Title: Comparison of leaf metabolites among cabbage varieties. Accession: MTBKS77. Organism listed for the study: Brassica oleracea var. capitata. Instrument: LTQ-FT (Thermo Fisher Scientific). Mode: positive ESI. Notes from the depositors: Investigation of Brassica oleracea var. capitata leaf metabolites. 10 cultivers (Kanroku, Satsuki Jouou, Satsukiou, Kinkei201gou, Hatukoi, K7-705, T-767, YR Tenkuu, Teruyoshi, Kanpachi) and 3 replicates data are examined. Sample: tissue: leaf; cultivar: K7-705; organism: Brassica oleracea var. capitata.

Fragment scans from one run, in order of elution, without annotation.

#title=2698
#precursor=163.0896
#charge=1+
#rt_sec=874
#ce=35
peak_mz      Relative
=========================
146.095      100
//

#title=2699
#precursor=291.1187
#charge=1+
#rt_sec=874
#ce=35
peak_mz      Relative
=========================
129.109      4
146.102      100
244.911      3
//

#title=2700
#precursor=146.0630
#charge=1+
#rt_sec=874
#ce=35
peak_mz      Relative
=========================
61.091       2
81.080       7
87.043       34
98.102       31
129.062      100
//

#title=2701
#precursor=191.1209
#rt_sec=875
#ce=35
peak_mz      Relative
=========================
146.106      100
//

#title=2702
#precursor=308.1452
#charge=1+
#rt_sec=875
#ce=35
peak_mz      Relative
=========================
163.124      16
175.019      8
202.067      29
209.028      23
242.159      9
244.084      98
245.140      16
266.005      39
279.977      100
290.125      9
//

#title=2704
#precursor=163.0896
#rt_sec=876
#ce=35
peak_mz      Relative
=========================
146.068      100
//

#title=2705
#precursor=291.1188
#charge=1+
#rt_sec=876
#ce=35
peak_mz      Relative
=========================
101.164      2
129.180      4
146.108      100
244.990      2
//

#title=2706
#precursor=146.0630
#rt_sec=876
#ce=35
peak_mz      Relative
=========================
81.103       7
87.072       30
98.056       28
101.061      52
129.015      100
//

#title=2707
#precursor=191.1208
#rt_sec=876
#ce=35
peak_mz      Relative
=========================
146.099      100
//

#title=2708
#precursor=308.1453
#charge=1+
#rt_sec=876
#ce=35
peak_mz      Relative
=========================
163.091      17
174.976      10
202.116      29
208.099      9
209.120      24
244.037      100
245.046      13
265.940      36
280.023      98
290.029      11
//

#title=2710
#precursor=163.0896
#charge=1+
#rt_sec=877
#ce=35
peak_mz      Relative
=========================
146.065      100
//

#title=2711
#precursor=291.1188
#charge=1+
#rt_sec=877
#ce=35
peak_mz      Relative
=========================
129.166      4
146.075      100
245.014      3
//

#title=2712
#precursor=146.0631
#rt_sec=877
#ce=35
peak_mz      Relative
=========================
87.035       32
101.126      52
129.078      100
//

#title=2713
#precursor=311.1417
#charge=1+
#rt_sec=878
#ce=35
peak_mz      Relative
=========================
120.217      6
146.109      2
166.085      100
//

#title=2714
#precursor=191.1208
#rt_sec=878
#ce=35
peak_mz      Relative
=========================
146.109      100
//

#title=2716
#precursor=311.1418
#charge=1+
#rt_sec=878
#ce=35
peak_mz      Relative
=========================
120.155      6
146.189      2
166.099      100
//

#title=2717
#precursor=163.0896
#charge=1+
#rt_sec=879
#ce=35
peak_mz      Relative
=========================
146.162      100
//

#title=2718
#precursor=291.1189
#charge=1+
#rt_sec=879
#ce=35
peak_mz      Relative
=========================
129.152      3
146.162      100
201.073      5
244.991      9
//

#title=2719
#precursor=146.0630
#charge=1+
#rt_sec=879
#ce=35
peak_mz      Relative
=========================
55.077       2
87.092       36
98.067       30
129.076      100
//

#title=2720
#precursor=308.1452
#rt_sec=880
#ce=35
peak_mz      Relative
=========================
163.033      11
174.981      9
201.965      28
208.102      7
209.032      17
244.042      95
245.138      11
266.025      36
280.034      100
289.988      6
//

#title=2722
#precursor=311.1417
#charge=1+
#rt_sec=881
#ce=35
peak_mz      Relative
=========================
120.130      6
146.192      3
166.070      100
//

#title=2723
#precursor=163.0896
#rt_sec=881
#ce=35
peak_mz      Relative
=========================
107.163      4
146.070      100
//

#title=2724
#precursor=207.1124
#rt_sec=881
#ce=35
peak_mz      Relative
=========================
129.148      3
133.130      63
145.061      29
151.144      100
161.093      3
166.056      6
175.103      7
189.017      25
190.095      3
192.031      3
//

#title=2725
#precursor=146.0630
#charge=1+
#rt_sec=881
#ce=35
peak_mz      Relative
=========================
87.075       33
101.090      54
117.059      2
129.098      100
//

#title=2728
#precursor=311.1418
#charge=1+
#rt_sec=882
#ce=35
peak_mz      Relative
=========================
120.146      6
146.081      3
166.102      100
//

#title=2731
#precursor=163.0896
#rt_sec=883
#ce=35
peak_mz      Relative
=========================
107.174      7
146.073      100
//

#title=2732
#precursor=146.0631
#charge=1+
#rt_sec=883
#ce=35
peak_mz      Relative
=========================
81.082       7
87.091       31
98.109       29
129.086      100
//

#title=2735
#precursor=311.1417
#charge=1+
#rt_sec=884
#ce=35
peak_mz      Relative
=========================
120.077      6
146.118      3
166.116      100
//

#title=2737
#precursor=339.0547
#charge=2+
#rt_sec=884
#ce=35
peak_mz      Relative
=========================
145.186      25
199.101      4
209.994      100
264.060      19
274.107      31
321.035      2
322.119      2
//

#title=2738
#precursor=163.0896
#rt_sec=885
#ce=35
peak_mz      Relative
=========================
107.170      7
146.053      100
//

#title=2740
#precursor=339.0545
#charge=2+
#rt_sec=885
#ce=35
peak_mz      Relative
=========================
145.163      30
199.057      5
210.021      100
264.037      22
274.093      36
275.082      2
321.051      2
321.954      2
//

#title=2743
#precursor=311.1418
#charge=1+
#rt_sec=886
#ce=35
peak_mz      Relative
=========================
146.183      3
166.114      100
182.203      3
283.017      2
//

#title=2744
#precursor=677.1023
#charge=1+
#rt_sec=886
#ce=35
peak_mz      Relative
=========================
339.073      9
418.980      69
473.092      4
530.055      10
547.994      100
601.962      4
659.016      28
//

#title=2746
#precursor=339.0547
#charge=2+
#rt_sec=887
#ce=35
peak_mz      Relative
=========================
145.167      28
199.109      4
209.990      100
264.033      22
274.106      33
275.169      3
321.024      2
322.074      2
//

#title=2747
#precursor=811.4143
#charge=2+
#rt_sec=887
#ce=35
peak_mz      Relative
=========================
666.557      10
680.197      49
681.016      14
722.727      13
736.703      100
737.446      28
788.329      18
793.619      12
1164.564     14
1165.549     16
//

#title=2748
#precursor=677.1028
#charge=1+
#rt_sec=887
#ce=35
peak_mz      Relative
=========================
339.164      7
419.027      71
472.994      6
529.993      10
547.975      100
601.924      3
659.039      31
//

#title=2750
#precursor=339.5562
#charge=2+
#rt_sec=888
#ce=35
peak_mz      Relative
=========================
145.117      21
146.095      2
199.125      4
209.990      100
211.117      6
264.017      19
265.072      3
274.109      30
275.102      5
//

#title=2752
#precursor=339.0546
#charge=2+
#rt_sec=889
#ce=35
peak_mz      Relative
=========================
145.156      26
199.128      5
209.999      100
256.071      2
263.962      23
274.070      32
322.095      3
//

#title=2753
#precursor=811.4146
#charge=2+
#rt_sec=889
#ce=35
peak_mz      Relative
=========================
666.119      12
680.148      47
680.976      11
722.682      12
736.644      100
737.483      23
788.371      12
1065.494     7
1164.541     13
1165.588     13
//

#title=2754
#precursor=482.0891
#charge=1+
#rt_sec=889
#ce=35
peak_mz      Relative
=========================
324.096      22
337.324      40
353.187      34
366.925      34
381.981      20
385.060      100
430.891      48
456.776      31
462.749      24
473.370      22
//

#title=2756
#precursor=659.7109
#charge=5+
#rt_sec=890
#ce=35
peak_mz      Relative
=========================
490.189      36
625.992      38
644.202      36
649.091      57
697.759      100
727.075      52
752.314      44
840.337      55
929.863      35
936.098      40
//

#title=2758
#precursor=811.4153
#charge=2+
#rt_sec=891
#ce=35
peak_mz      Relative
=========================
666.151      16
680.090      54
681.012      11
722.748      12
736.622      100
737.487      21
788.184      17
1065.458     6
1164.464     14
1165.511     13
//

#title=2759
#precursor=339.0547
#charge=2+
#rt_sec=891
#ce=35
peak_mz      Relative
=========================
145.092      28
199.134      5
210.031      100
264.045      20
274.021      32
321.076      3
322.029      3
//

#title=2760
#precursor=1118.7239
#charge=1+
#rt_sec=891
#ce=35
peak_mz      Relative
=========================
962.288      100
//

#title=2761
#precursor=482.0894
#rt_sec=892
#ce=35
peak_mz      Relative
=========================
240.105      17
296.846      14
319.901      35
324.283      22
384.892      65
418.136      18
436.171      24
463.273      36
464.515      100
465.268      36
//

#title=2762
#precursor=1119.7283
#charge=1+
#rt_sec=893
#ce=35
peak_mz      Relative
=========================
944.445      50
1091.613     100
//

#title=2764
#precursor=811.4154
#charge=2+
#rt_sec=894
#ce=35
peak_mz      Relative
=========================
666.248      13
680.198      52
680.967      14
722.918      17
736.695      100
737.489      27
788.213      13
793.641      10
1164.510     12
1165.566     17
//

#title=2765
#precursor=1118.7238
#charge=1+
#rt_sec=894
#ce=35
peak_mz      Relative
=========================
342.907      100
//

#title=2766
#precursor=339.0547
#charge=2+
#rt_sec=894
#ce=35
peak_mz      Relative
=========================
145.087      26
199.068      5
209.994      100
264.090      24
274.130      31
275.055      2
321.027      3
//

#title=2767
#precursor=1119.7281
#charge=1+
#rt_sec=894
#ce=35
peak_mz      Relative
=========================
939.848      88
1087.630     100
//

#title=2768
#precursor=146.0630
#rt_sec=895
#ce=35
peak_mz      Relative
=========================
81.055       7
87.055       33
98.088       29
101.020      57
129.044      100
//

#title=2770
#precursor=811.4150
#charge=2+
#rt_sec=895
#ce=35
peak_mz      Relative
=========================
666.064      13
679.857      28
680.569      34
722.667      12
736.610      100
737.408      19
788.110      16
793.187      8
1164.492     15
1165.543     10
//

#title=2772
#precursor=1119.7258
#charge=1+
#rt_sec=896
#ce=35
peak_mz      Relative
=========================
949.145      100
//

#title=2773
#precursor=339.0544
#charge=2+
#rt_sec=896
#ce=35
peak_mz      Relative
=========================
145.116      22
199.124      5
210.000      100
264.032      19
274.027      30
320.972      3
321.960      2
//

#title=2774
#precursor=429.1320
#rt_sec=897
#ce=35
peak_mz      Relative
=========================
146.103      100
307.021      2
307.926      13
//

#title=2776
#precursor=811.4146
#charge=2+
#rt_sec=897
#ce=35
peak_mz      Relative
=========================
666.497      10
679.833      24
680.511      36
722.687      12
736.700      100
737.516      16
788.114      17
1164.526     15
1165.551     12
1222.590     6
//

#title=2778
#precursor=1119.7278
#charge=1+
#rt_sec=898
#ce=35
peak_mz      Relative
=========================
715.303      66
737.306      29
808.455      30
830.212      100
987.916      15
//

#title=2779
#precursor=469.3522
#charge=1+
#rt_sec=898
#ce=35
peak_mz      Relative
=========================
291.229      30
319.141      35
332.079      100
392.083      36
425.240      62
434.053      48
437.143      50
437.776      40
450.992      49
452.270      26
//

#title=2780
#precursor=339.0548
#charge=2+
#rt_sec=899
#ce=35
peak_mz      Relative
=========================
145.116      24
199.035      5
210.075      100
263.999      22
274.072      33
275.129      2
321.014      4
322.058      3
//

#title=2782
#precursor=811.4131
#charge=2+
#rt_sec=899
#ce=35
peak_mz      Relative
=========================
666.533      14
680.090      65
680.901      16
722.723      16
736.332      55
737.049      100
788.144      22
788.965      10
1164.514     17
1165.518     19
//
